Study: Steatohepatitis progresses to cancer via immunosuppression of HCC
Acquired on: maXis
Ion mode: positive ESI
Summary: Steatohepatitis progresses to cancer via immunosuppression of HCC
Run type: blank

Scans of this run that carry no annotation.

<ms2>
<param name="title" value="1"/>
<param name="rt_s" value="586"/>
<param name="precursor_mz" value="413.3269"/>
<mz_values>82.0627 140.0706 150.9738 163.0073 167.1479 193.1630 206.0410 207.0698 219.0746 227.0943 320.9423 339.2230 340.2187 341.2319 344.2722 346.8942 357.2364 361.2394 371.2753 409.2664 411.3589 413.3238</mz_values>
<intensity_values>5 4 4 5 4 6 5 6 5 8 5 8 5 4 7 6 6 5 10 5 5 100</intensity_values>
</ms2>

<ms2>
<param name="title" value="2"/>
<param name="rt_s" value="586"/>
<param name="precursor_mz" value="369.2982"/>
<mz_values>195.0189 229.1170 286.8385 320.2426 324.7493 329.2094 337.2090 349.0966 351.3334 367.1729 369.2999</mz_values>
<intensity_values>7 5 7 6 7 9 6 9 6 8 100</intensity_values>
</ms2>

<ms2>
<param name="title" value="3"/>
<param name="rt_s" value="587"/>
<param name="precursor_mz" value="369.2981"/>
<mz_values>117.0716 161.0111 200.9158 204.0877 209.0992 236.9239 237.1734 247.1643 277.2184 317.0472 321.2111 343.1061 345.7892 346.8580 348.2823 367.1512 367.2032 367.2769</mz_values>
<intensity_values>57 73 73 97 53 83 100 70 87 60 77 53 80 67 77 80 43 67</intensity_values>
</ms2>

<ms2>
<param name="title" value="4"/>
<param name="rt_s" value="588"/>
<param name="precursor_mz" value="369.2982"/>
<mz_values>82.0276 104.1039 131.0813 151.1507 184.0677 188.9216 190.9116 213.0527 247.1748 252.8790 261.0037 267.9757 284.3088 352.1776 361.6628 367.2675 367.6507 369.2990</mz_values>
<intensity_values>10 7 7 7 13 10 8 6 9 10 11 10 7 6 13 15 5 100</intensity_values>
</ms2>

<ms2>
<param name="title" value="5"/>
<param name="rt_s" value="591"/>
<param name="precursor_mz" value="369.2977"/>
<mz_values>124.9989 218.9218 228.0618 238.9215 247.1596 268.2476 302.9301 307.1938 310.3109 322.1714 327.7714 344.2125 347.1125 348.0757 348.1776 349.3125 360.2712 363.2520 367.1078 367.1958 367.7642 369.2995</mz_values>
<intensity_values>13 11 10 6 8 8 7 8 5 7 13 13 6 6 6 6 10 7 11 12 10 100</intensity_values>
</ms2>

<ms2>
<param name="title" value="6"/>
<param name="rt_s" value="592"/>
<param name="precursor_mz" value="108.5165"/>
<mz_values>86.0035 86.9939 87.0051 105.0162</mz_values>
<intensity_values>47 61 67 100</intensity_values>
</ms2>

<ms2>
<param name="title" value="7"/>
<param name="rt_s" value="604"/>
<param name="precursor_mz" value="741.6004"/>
<mz_values>125.0009 184.0734 185.0763 186.0771 306.2754 313.2710 464.2872 709.1041 731.9157 738.5083 741.5920</mz_values>
<intensity_values>4 100 5 4 6 4 7 3 3 3 35</intensity_values>
</ms2>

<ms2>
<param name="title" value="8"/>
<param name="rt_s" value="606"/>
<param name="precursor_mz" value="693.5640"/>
<mz_values>115.0351 155.0092 165.0073 168.0665 179.1441 184.0747 197.0894 200.9980 263.0143 285.2464 299.2661 337.2021 405.2109 479.9533 525.5180 541.3961 550.5474 613.4327 620.3053 642.4069 691.4783 693.5640</mz_values>
<intensity_values>5 5 5 5 5 22 5 6 6 6 8 5 6 6 6 5 8 6 6 5 8 100</intensity_values>
</ms2>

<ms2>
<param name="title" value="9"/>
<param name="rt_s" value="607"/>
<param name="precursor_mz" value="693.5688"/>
<mz_values>132.0459 133.1025 184.0727 203.0667 280.3152 299.2556 314.1737 314.2787 366.1266 376.0840 379.2292 420.2863 422.8167 426.2657 515.3288 516.2182 525.7199 690.5409 691.4607 691.5039 691.9355 693.5626</mz_values>
<intensity_values>4 4 11 3 4 4 3 11 3 3 3 3 3 5 5 3 3 7 12 5 4 100</intensity_values>
</ms2>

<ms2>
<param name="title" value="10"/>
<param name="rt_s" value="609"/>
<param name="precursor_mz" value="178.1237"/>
<mz_values>91.0511 116.9762 119.0023 119.0465 135.9318 148.0863 149.0157 154.0292 162.0247 166.9993 178.1258</mz_values>
<intensity_values>12 12 9 30 7 6 7 9 9 10 100</intensity_values>
</ms2>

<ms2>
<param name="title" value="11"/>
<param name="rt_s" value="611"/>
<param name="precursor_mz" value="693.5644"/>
<mz_values>86.0979 177.0851 184.0784 209.0113 299.2474 300.2597 314.2834 372.2537 406.3012 446.2709 502.6813 529.8078 551.5715 665.3210 667.8712 678.6093 690.3994 690.8119 691.4514 691.5853 691.9111 693.5670</mz_values>
<intensity_values>3 4 7 4 5 3 4 4 6 4 5 3 3 3 4 5 4 3 4 5 3 100</intensity_values>
</ms2>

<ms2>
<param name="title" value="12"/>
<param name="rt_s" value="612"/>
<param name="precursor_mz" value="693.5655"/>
<mz_values>108.9898 121.0992 128.9548 158.1037 184.0739 299.2650 300.2680 313.2787 337.2568 346.2209 353.2493 427.3086 437.3862 460.8484 502.2570 543.4136 627.3980 674.8551 691.3842 691.4727 691.5388 693.5620</mz_values>
<intensity_values>3 3 3 4 7 4 5 5 3 3 3 3 3 3 3 3 3 3 4 6 6 100</intensity_values>
</ms2>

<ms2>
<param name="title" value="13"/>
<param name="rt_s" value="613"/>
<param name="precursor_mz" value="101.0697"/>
<mz_values>79.0158 88.0216 101.0697</mz_values>
<intensity_values>9 6 100</intensity_values>
</ms2>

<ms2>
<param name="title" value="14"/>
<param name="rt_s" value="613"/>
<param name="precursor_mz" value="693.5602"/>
<mz_values>120.0820 235.9035 296.2961 299.2533 313.2776 332.2940 341.2210 343.3013 355.2732 411.9036 463.8144 550.5573 551.2432 555.3083 566.2579 577.1754 632.4691 652.6124 690.4653 691.4691 691.6629 693.5677</mz_values>
<intensity_values>2 2 3 3 4 3 2 3 3 2 3 3 3 2 2 3 3 2 3 4 3 100</intensity_values>
</ms2>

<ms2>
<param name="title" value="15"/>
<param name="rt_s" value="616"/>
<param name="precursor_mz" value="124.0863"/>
<mz_values>83.0590 96.0425 107.0587 113.9652 115.9629 124.0852</mz_values>
<intensity_values>2 6 4 5 11 100</intensity_values>
</ms2>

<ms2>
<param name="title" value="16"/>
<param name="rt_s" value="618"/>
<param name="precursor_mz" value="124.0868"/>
<mz_values>77.9363 83.0590 116.9732 124.0851</mz_values>
<intensity_values>4 4 3 100</intensity_values>
</ms2>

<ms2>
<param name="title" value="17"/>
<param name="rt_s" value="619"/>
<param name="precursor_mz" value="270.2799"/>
<mz_values>149.9676 152.1060 155.9775 157.0057 178.9776 208.0513 213.1088 227.9270 229.9772 243.2288 270.2825</mz_values>
<intensity_values>9 3 6 9 6 4 7 7 5 6 100</intensity_values>
</ms2>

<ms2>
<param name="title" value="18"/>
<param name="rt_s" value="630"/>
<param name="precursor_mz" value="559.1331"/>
<mz_values>123.0421 143.0142 165.0888 193.9471 225.0581 286.0170 287.0430 288.0094 294.2812 298.0485 299.0728 300.0691 301.0484 318.0299 355.0815 357.0836 371.1087 373.1079 471.3316 542.7704 557.4161 559.1290</mz_values>
<intensity_values>5 4 4 4 10 5 5 4 5 4 10 5 4 4 8 7 10 10 5 6 4 100</intensity_values>
</ms2>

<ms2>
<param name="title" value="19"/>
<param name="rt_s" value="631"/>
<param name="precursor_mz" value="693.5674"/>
<mz_values>117.0931 184.0703 243.1735 285.2421 308.7616 311.2888 313.2754 314.2847 325.1809 333.0074 381.3071 396.2822 468.1676 504.3096 506.6932 508.8726 655.9350 690.4911 691.4705 691.5313 691.5847 693.5655</mz_values>
<intensity_values>3 7 2 2 2 2 4 2 2 2 2 2 3 2 2 2 2 2 6 2 2 100</intensity_values>
</ms2>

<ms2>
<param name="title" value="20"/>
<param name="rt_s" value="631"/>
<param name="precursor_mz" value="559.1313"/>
<mz_values>192.8957 199.0533 208.0373 223.0617 225.0511 255.0055 283.0482 286.0059 294.2744 299.0716 302.7941 343.2166 345.2426 356.0676 357.0729 373.0972 374.0985 390.9048 420.0554 423.7862 524.0065 559.1317</mz_values>
<intensity_values>5 5 6 9 5 4 5 5 7 4 8 4 5 5 9 17 16 6 5 5 5 100</intensity_values>
</ms2>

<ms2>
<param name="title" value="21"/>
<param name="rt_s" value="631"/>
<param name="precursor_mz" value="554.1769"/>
<mz_values>115.9635 223.0641 224.0694 225.0441 226.0421 267.0030 281.0499 285.0089 287.0065 299.0630 300.0703 313.2681 355.0702 369.1305 371.1108 372.0979 373.0915 374.1082 434.2947 482.8043 536.5538 551.4996</mz_values>
<intensity_values>18 100 15 45 19 16 27 33 14 49 23 13 72 14 39 36 15 15 16 14 13 17</intensity_values>
</ms2>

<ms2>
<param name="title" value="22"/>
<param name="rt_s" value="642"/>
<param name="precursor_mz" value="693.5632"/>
<mz_values>145.0540 163.1057 184.0772 199.1347 267.1335 354.2679 366.1296 370.4019 399.2498 402.0431 482.2509 487.7968 605.4641 669.6647 678.6492 688.9915 689.5221 690.5255 691.2104 691.6150 691.9233 693.5656</mz_values>
<intensity_values>2 2 3 2 2 2 2 3 2 2 2 2 2 3 2 2 2 3 2 4 3 100</intensity_values>
</ms2>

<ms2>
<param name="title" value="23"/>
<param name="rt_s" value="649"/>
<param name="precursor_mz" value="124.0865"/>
<mz_values>115.9650 124.0867</mz_values>
<intensity_values>3 100</intensity_values>
</ms2>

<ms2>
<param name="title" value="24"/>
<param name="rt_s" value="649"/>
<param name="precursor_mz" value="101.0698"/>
<mz_values>97.0253 98.0073 98.9835 101.0688</mz_values>
<intensity_values>9 22 14 100</intensity_values>
</ms2>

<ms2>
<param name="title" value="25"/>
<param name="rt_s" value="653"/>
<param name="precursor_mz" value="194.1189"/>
<mz_values>80.9482 120.0925 133.0861 135.0437 143.9999 146.9602 150.1337 194.1204</mz_values>
<intensity_values>6 9 6 16 6 7 7 100</intensity_values>
</ms2>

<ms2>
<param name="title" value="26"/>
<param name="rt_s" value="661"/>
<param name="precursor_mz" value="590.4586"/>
<mz_values>89.0592 95.0828 96.0893 122.0962 132.1004 184.8928 282.2740 294.1150 307.1039 308.1298 322.1541 350.1706 377.2134 409.7527 448.2825 463.3199 478.1178 587.4171 587.5406 588.4570 588.5331 590.4586</mz_values>
<intensity_values>6 6 7 6 6 6 7 11 6 14 9 11 7 6 7 6 8 26 6 9 8 100</intensity_values>
</ms2>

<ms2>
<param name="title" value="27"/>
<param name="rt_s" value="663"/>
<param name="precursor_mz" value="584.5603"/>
<mz_values>98.1003 159.1180 162.9066 193.1099 241.2532 255.2644 280.2678 286.1122 326.3083 344.3022 378.1962 398.3760 530.4606 539.7122 575.9563 576.3718 581.3579 581.5310 582.3737 582.5005 582.8635 584.5638</mz_values>
<intensity_values>6 6 5 5 16 5 6 6 7 5 6 9 5 6 7 5 7 8 15 7 10 100</intensity_values>
</ms2>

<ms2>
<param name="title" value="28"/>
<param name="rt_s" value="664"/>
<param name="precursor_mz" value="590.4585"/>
<mz_values>128.0688 137.0891 164.9279 300.2879 308.1272 322.0409 378.2100 397.8712 406.2412 447.2921 448.2821 462.3055 492.3120 500.8596 574.4283 574.5761 587.4194 587.5417 588.3047 588.4886 588.5452 590.4581</mz_values>
<intensity_values>8 7 7 16 25 11 14 8 13 8 17 9 9 8 12 10 37 10 8 11 12 100</intensity_values>
</ms2>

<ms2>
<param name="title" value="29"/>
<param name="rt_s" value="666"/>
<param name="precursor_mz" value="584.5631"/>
<mz_values>88.0372 139.1489 184.0674 241.2514 263.2493 280.3091 294.1745 298.2805 303.7131 309.2214 326.3036 338.1417 341.1772 344.3142 358.1339 448.7227 529.2487 574.4296 581.3544 582.3751 582.8604 584.5624</mz_values>
<intensity_values>7 6 7 17 6 6 7 8 5 8 10 5 6 9 8 5 8 11 7 5 13 100</intensity_values>
</ms2>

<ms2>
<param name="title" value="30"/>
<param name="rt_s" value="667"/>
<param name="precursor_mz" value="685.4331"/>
<mz_values>121.9730 135.0024 161.1382 162.0939 164.0068 184.0727 191.0188 255.1167 291.2272 313.2763 314.2772 365.2354 474.4113 610.3769 610.9987 619.4119 641.4498 664.5997 679.8079 683.0856 683.2331 685.4346</mz_values>
<intensity_values>4 4 4 6 4 4 4 6 5 10 5 4 6 6 4 5 7 6 4 4 5 100</intensity_values>
</ms2>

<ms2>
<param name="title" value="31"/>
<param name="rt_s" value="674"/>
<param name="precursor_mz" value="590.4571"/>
<mz_values>233.0806 282.2744 294.1172 308.1288 309.1306 310.3092 322.1511 336.1575 350.1835 351.1044 392.2206 406.2429 407.2369 434.2699 476.1880 476.3215 561.1384 574.4185 577.4370 587.4940 588.5086 590.4586</mz_values>
<intensity_values>5 8 15 6 11 6 8 8 9 8 14 8 8 12 7 10 7 9 6 6 16 100</intensity_values>
</ms2>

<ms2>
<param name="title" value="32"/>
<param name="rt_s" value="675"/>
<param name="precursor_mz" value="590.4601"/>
<mz_values>257.2716 270.2759 278.1220 282.2777 292.1372 294.1130 295.1101 308.1276 348.1939 350.1753 354.2786 378.2241 392.2298 448.2883 462.3069 463.3082 504.3626 587.5439 587.5812 588.4495 588.5411 590.4590</mz_values>
<intensity_values>7 8 8 12 7 26 8 30 7 7 7 7 9 8 9 10 7 10 7 7 10 100</intensity_values>
</ms2>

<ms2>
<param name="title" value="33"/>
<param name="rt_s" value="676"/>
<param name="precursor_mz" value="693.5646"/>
<mz_values>115.0354 253.1319 280.2643 285.1857 299.2600 300.2556 327.2858 337.2707 353.2691 361.9917 364.3101 415.2876 437.2562 550.5639 566.9159 601.5052 636.9280 690.5275 690.5634 691.4639 691.5870 693.5654</mz_values>
<intensity_values>1 1 1 1 3 1 1 1 1 1 1 1 1 1 1 1 1 1 2 1 1 100</intensity_values>
</ms2>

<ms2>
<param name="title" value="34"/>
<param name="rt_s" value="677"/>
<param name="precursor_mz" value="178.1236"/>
<mz_values>119.0509 122.0814 135.9276 137.0730 138.1003 155.9402 171.9492 178.1251</mz_values>
<intensity_values>11 6 23 6 11 13 7 100</intensity_values>
</ms2>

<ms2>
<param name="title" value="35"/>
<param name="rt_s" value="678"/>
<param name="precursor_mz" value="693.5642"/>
<mz_values>101.0709 101.0938 115.0344 189.1141 243.1382 279.0064 299.2561 327.2924 353.2665 354.2694 367.3265 402.0533 523.4725 552.5155 690.5593 690.5980 691.3676 691.4637 691.5281 691.5636 691.6064 693.5626</mz_values>
<intensity_values>1 1 2 1 1 1 1 1 3 1 1 1 1 1 2 2 1 2 2 2 1 100</intensity_values>
</ms2>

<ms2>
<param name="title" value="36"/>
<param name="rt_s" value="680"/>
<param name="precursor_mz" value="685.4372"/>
<mz_values>89.0552 120.9674 126.0537 157.1242 159.1147 189.1254 195.0059 209.0087 290.2915 331.2899 370.8696 373.0543 383.1414 439.2095 444.2530 445.1791 621.3925 642.4347 676.3282 683.3718 683.6115 685.4366</mz_values>
<intensity_values>1 1 1 1 1 1 1 1 1 2 1 1 1 1 1 1 1 1 1 2 1 100</intensity_values>
</ms2>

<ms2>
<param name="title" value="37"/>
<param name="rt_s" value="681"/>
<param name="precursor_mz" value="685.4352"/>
<mz_values>99.0738 164.0074 184.0763 206.1260 233.1831 306.2971 314.2964 329.8958 331.2924 332.2860 378.1815 438.7657 496.2670 508.8444 552.3386 656.4359 661.4607 665.4370 682.5822 682.6658 683.4536 685.4370</mz_values>
<intensity_values>2 1 2 1 2 2 2 1 2 2 1 2 2 2 2 2 2 2 2 2 1 100</intensity_values>
</ms2>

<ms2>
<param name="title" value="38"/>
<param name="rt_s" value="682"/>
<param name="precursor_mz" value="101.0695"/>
<mz_values>89.0058 94.9327 97.0079 98.0067 101.0695</mz_values>
<intensity_values>6 4 5 6 100</intensity_values>
</ms2>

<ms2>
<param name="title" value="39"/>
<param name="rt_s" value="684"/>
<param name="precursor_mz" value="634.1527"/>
<mz_values>223.0657 225.0354 225.0624 227.0361 267.0099 268.9944 285.0160 305.0244 355.0765 356.0764 357.0695 367.3687 371.1022 372.0975 373.0985 374.1049 375.0969 548.9481 617.1890 617.5604 632.5635 634.1488</mz_values>
<intensity_values>16 6 10 7 5 5 6 5 5 6 10 8 5 17 6 14 6 5 5 6 6 100</intensity_values>
</ms2>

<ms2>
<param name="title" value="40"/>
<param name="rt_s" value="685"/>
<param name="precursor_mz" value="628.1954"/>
<mz_values>223.0646 224.0664 225.0420 266.9969 281.0514 285.0132 286.0143 297.0807 299.0643 300.0686 355.0723 356.0739 357.0730 359.0297 360.0321 371.1031 372.1037 373.0957 445.1263 446.1272 626.4639 626.5900</mz_values>
<intensity_values>46 11 26 9 12 17 18 13 34 9 44 17 18 15 8 100 27 14 20 8 12 13</intensity_values>
</ms2>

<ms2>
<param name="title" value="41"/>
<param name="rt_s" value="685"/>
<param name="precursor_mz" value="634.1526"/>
<mz_values>207.0287 226.0439 228.0328 286.0107 301.0379 317.0670 340.2904 349.1245 356.0750 358.0661 359.0717 373.1029 374.1017 379.1913 446.1301 525.1016 612.8165 631.3372 631.4268 631.5099 632.4401 634.1481</mz_values>
<intensity_values>5 5 5 7 7 8 5 5 5 7 7 16 12 6 7 7 6 6 9 8 8 100</intensity_values>
</ms2>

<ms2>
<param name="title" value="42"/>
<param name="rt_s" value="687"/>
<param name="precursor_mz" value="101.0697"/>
<mz_values>89.0001 101.0697</mz_values>
<intensity_values>15 100</intensity_values>
</ms2>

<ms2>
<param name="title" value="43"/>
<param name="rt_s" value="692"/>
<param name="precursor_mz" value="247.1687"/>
<mz_values>124.0849 148.0862 165.1166 187.0459 206.1434 212.8769 247.1675</mz_values>
<intensity_values>100 28 15 9 9 6 46</intensity_values>
</ms2>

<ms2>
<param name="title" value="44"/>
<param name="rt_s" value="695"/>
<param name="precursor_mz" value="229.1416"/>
<mz_values>82.0653 148.0889 151.9432 156.9897 162.9014 163.9658 175.1468 187.0564 211.1721 229.1418</mz_values>
<intensity_values>9 12 7 9 7 17 7 11 11 100</intensity_values>
</ms2>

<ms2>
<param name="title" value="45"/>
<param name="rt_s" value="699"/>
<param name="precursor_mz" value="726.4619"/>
<mz_values>685.4373 686.4398 687.4435</mz_values>
<intensity_values>100 46 10</intensity_values>
</ms2>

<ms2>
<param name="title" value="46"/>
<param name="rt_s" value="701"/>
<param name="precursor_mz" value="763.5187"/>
<mz_values>101.0696 102.0713 124.9988 184.0739 185.0765 464.2845 465.2849 760.5197 760.5847 761.5879 763.5125</mz_values>
<intensity_values>62 6 4 100 6 4 4 6 46 18 8</intensity_values>
</ms2>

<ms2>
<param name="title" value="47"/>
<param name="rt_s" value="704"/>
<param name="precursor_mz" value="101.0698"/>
<mz_values>79.9952 84.9925 89.9958 97.9950 98.0079 101.0691</mz_values>
<intensity_values>12 5 4 6 12 100</intensity_values>
</ms2>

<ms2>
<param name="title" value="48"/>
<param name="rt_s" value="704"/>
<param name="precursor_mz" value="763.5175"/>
<mz_values>86.0949 101.0695 102.0737 125.0001 184.0739 185.0765 464.2805 760.5825 761.5070 761.5817 763.5170</mz_values>
<intensity_values>3 86 4 4 100 7 3 35 3 13 6</intensity_values>
</ms2>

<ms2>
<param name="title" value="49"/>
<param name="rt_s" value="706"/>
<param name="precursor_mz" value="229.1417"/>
<mz_values>119.9902 131.9646 146.0850 147.0947 163.9656 184.8933 186.9403 186.9764 229.1424</mz_values>
<intensity_values>7 9 7 7 8 5 10 9 100</intensity_values>
</ms2>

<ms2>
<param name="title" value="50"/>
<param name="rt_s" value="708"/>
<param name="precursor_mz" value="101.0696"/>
<mz_values>89.0008 98.0014 101.0689</mz_values>
<intensity_values>12 2 100</intensity_values>
</ms2>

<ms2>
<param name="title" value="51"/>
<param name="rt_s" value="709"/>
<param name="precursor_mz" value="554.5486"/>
<mz_values>88.0357 117.9546 143.0392 248.0043 282.2783 282.8104 285.1314 294.2699 295.2802 299.3162 300.2908 312.6751 329.1964 371.1035 471.2247 507.2483 537.5329 551.5138 551.6323 552.5266 552.5760 554.5535</mz_values>
<intensity_values>7 8 7 7 31 9 8 7 7 7 40 9 10 10 8 7 8 15 10 12 16 100</intensity_values>
</ms2>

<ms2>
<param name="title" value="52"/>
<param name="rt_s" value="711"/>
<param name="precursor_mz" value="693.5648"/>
<mz_values>115.0357 184.0704 220.9677 250.2612 266.2926 290.1974 300.2668 335.2256 360.2527 422.0748 476.3069 482.3482 501.2865 537.7453 551.5063 578.5646 690.5857 691.0557 691.4638 691.5599 691.8671 693.5650</mz_values>
<intensity_values>2 2 2 2 2 2 2 2 3 2 2 2 2 2 5 2 4 3 6 3 2 100</intensity_values>
</ms2>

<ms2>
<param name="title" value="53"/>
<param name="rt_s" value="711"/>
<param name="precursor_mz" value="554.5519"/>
<mz_values>81.0676 83.0825 109.0999 113.0182 225.0476 252.2734 270.2832 282.2821 283.2840 296.2925 298.3513 300.2941 301.3070 302.2847 314.3007 314.8534 405.7626 502.6624 531.2758 551.5086 551.6400 554.5513</mz_values>
<intensity_values>6 5 10 5 5 11 6 18 10 14 5 20 14 7 7 5 6 8 5 5 13 100</intensity_values>
</ms2>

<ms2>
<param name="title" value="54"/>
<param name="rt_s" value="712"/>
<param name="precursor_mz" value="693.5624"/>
<mz_values>117.0854 119.0863 189.1675 204.0895 299.2581 300.2914 324.3250 363.2934 371.2404 405.1860 486.1974 523.4746 549.5085 552.4937 552.5373 602.5106 635.4217 690.5294 690.5884 691.4622 691.5755 693.5660</mz_values>
<intensity_values>3 4 3 3 8 6 4 3 3 4 4 6 4 4 4 3 3 4 4 6 7 100</intensity_values>
</ms2>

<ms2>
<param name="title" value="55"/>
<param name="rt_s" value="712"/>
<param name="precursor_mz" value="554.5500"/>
<mz_values>197.1939 247.0833 265.2477 270.2782 281.2910 282.0509 282.2792 296.2971 299.3119 300.2940 302.2990 310.3123 315.3033 508.2521 512.1345 530.4861 533.5359 534.3179 551.5131 552.3376 552.5205 554.5537</mz_values>
<intensity_values>5 5 5 7 7 6 18 10 5 14 6 10 8 6 5 5 5 9 5 5 5 100</intensity_values>
</ms2>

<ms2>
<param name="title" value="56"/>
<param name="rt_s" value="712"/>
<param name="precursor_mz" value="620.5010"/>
<mz_values>121.1013 125.9895 137.0673 161.1382 164.0791 188.1098 263.0907 266.1285 310.1490 334.2531 372.9715 440.2427 465.2484 573.5175 576.4451 600.4741 604.4727 605.4739 606.4771 617.5283 618.4772 620.5035</mz_values>
<intensity_values>7 6 5 9 5 11 9 6 6 8 6 6 5 8 6 5 81 46 13 7 14 100</intensity_values>
</ms2>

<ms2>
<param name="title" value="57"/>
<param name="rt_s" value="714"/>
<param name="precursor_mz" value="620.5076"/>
<mz_values>188.1017 197.0842 202.1185 216.1400 217.1507 218.1473 249.2289 334.2365 352.2023 436.2925 573.5136 574.5303 576.4330 577.4462 600.4688 601.4616 604.4714 605.4801 606.4833 614.7769 618.4836 620.5048</mz_values>
<intensity_values>5 4 6 9 8 6 4 8 4 4 5 7 12 5 13 4 67 50 16 4 24 100</intensity_values>
</ms2>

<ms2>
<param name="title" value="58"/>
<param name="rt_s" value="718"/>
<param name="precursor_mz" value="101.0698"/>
<mz_values>76.9311 98.0044 101.0684</mz_values>
<intensity_values>6 8 100</intensity_values>
</ms2>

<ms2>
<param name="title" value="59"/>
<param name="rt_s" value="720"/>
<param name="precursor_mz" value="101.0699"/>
<mz_values>88.9948 101.0696</mz_values>
<intensity_values>9 100</intensity_values>
</ms2>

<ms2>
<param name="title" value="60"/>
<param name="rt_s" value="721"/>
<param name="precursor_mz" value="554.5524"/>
<mz_values>95.0817 140.0653 254.2867 265.2500 265.2796 270.2835 282.2855 282.8229 286.8396 296.3086 298.3132 300.2950 328.3296 356.0631 415.2316 537.5327 551.4893 551.6202 552.3171 552.5373 552.6310 554.5517</mz_values>
<intensity_values>4 4 8 7 4 4 11 4 4 4 8 12 6 5 6 4 5 5 5 11 8 100</intensity_values>
</ms2>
